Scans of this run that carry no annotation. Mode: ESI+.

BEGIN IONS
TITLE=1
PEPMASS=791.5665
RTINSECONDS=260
89.015 35
133.050 100
177.067 39
177.082 64
221.117 24
788.550 21
789.453 20
789.506 32
789.563 44
791.560 69
END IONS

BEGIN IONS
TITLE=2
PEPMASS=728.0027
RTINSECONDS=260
89.016 50
133.051 100
144.044 27
166.060 36
177.084 63
184.045 18
188.076 17
221.115 15
377.205 16
728.006 16
END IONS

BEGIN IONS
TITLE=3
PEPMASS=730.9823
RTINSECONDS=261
89.015 8
133.050 10
144.044 7
166.061 5
177.084 9
184.045 9
333.176 3
377.205 5
421.234 4
730.982 100
END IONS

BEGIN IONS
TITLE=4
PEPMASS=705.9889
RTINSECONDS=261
89.016 56
133.050 100
144.043 31
166.060 27
177.084 66
188.076 24
221.116 22
377.203 18
421.235 13
705.991 14
END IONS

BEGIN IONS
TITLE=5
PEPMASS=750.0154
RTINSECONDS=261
89.015 26
132.030 100
133.050 32
177.083 23
184.046 16
285.224 25
470.343 19
488.355 23
708.466 21
747.523 68
END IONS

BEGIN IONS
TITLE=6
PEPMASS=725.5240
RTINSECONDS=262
89.016 43
132.030 100
133.051 66
177.083 54
607.391 51
663.454 39
685.442 86
686.450 50
723.498 60
723.668 33
END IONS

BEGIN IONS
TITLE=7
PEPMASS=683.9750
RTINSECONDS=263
89.015 52
117.052 20
133.050 100
144.044 32
166.061 15
177.084 61
221.117 18
283.157 17
377.206 14
681.483 16
END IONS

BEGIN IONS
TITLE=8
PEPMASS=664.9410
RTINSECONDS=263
89.016 6
133.050 11
144.044 6
166.060 5
177.083 6
333.173 3
377.206 3
551.327 3
661.486 3
664.941 100
END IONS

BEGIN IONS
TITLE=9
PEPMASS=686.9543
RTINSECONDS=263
117.053 25
133.049 28
144.043 19
177.084 28
221.117 15
447.286 14
642.427 35
642.932 16
685.440 100
686.955 95
END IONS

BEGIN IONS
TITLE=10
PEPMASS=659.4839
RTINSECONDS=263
89.015 64
133.050 100
177.083 75
221.115 20
377.203 21
421.234 16
607.385 15
656.483 19
657.363 23
657.489 39
END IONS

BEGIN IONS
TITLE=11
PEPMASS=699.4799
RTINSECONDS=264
133.051 4
177.062 4
331.195 4
389.240 7
447.283 5
505.330 7
563.377 6
621.418 6
697.489 10
699.479 100
END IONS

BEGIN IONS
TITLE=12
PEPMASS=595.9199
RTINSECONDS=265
89.016 53
133.050 100
144.043 35
166.061 34
177.084 67
188.075 19
221.115 30
333.176 15
377.204 26
569.312 17
END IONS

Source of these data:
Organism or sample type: Pseudo-nitzschia multistriata
Instrument: impact HD
Extract: methanol; C18 solid phase extraction
Material: culture supernatant (exometabolome)
Study: Pseudo-nitzschia multistriata
Repository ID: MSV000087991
